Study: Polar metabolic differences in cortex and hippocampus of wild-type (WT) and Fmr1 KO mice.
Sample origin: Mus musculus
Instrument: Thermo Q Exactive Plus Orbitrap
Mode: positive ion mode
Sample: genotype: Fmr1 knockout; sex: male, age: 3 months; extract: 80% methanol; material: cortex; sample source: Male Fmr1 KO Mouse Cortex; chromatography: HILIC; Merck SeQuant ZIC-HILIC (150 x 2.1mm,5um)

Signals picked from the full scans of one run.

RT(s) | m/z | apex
7 | 158.096 | 4.0e6
9 | 144.982 | 3.4e6
9 | 146.980 | 1.5e6
13 | 157.079 | 1.1e6
13 | 113.108 | 8.3e5
15 | 74.097 | 4.5e6
15 | 171.113 | 1.7e6
16 | 123.055 | 2.2e6
19 | 104.071 | 1.4e6
19 | 113.108 | 9.1e5
25 | 171.149 | 8.8e6
25 | 144.982 | 6.4e6
25 | 158.096 | 5.1e6
25 | 155.154 | 2.8e6
25 | 215.154 | 2.1e6
25 | 104.107 | 1.8e6
25 | 185.111 | 8.4e5
25 | 279.093 | 8.4e5
25 | 103.956 | 7.1e5
32 | 146.980 | 2.0e6
37 | 104.107 | 2.6e6
38 | 144.982 | 3.9e6
38 | 146.980 | 1.9e6
38 | 113.108 | 9.8e5
38 | 86.097 | 8.7e5
47 | 144.982 | 6.5e6
47 | 158.096 | 4.6e6
47 | 74.097 | 3.4e6
47 | 215.154 | 3.3e6
47 | 104.107 | 2.2e6
47 | 279.093 | 1.1e6
47 | 185.111 | 1.0e6
47 | 103.956 | 6.5e5
48 | 123.055 | 2.2e6
59 | 113.108 | 1.0e6
66 | 113.108 | 9.5e5
67 | 144.982 | 5.4e6
67 | 103.956 | 6.7e5
70 | 158.096 | 5.3e6
70 | 74.097 | 4.6e6
72 | 88.076 | 3.6e6
73 | 74.097 | 3.6e6
73 | 131.162 | 7.9e5
77 | 130.159 | 9.4e6
79 | 74.097 | 5.7e6
79 | 158.096 | 5.6e6
85 | 904.590 | 6.3e5
86 | 836.543 | 5.3e6
86 | 627.534 | 1.9e6
88 | 662.571 | 7.4e6
88 | 341.305 | 1.4e6
88 | 634.540 | 1.1e6
88 | 660.556 | 9.2e5
88 | 748.526 | 8.9e5
88 | 663.453 | 8.3e5
88 | 764.521 | 6.9e5
88 | 313.273 | 6.3e5
89 | 792.552 | 2.7e6
89 | 782.568 | 2.3e6
89 | 768.553 | 2.1e6
89 | 806.568 | 1.4e6
91 | 732.554 | 1.6e6
91 | 776.557 | 1.2e6
91 | 834.599 | 1.1e6
91 | 706.538 | 1.1e6
91 | 808.584 | 1.0e6
91 | 758.569 | 6.6e5
92 | 760.584 | 1.3e7
92 | 734.569 | 8.9e6
92 | 810.600 | 2.5e6
92 | 786.600 | 1.1e6
92 | 84.509 | 6.9e5
92 | 729.589 | 6.0e5
95 | 184.073 | 8.2e5
96 | 393.285 | 3.7e6
96 | 731.605 | 3.2e6
96 | 376.259 | 2.9e6
96 | 788.615 | 2.1e6
96 | 159.100 | 8.7e5
96 | 172.112 | 6.1e5
99 | 657.234 | 1.6e6
99 | 274.092 | 6.5e5
104 | 449.348 | 1.1e6
105 | 496.339 | 2.2e6
105 | 258.243 | 1.5e6
107 | 118.086 | 5.0e6
108 | 370.258 | 9.1e5
108 | 335.221 | 6.3e5
108 | 292.202 | 6.1e5
109 | 255.159 | 6.0e5
112 | 144.982 | 6.3e6
112 | 233.117 | 1.2e6
112 | 251.128 | 1.1e6
114 | 204.105 | 4.4e6
114 | 163.112 | 1.1e6
115 | 261.126 | 6.1e6
115 | 290.269 | 1.0e6
115 | 123.081 | 6.9e5
117 | 171.149 | 8.1e6
117 | 158.096 | 7.0e6
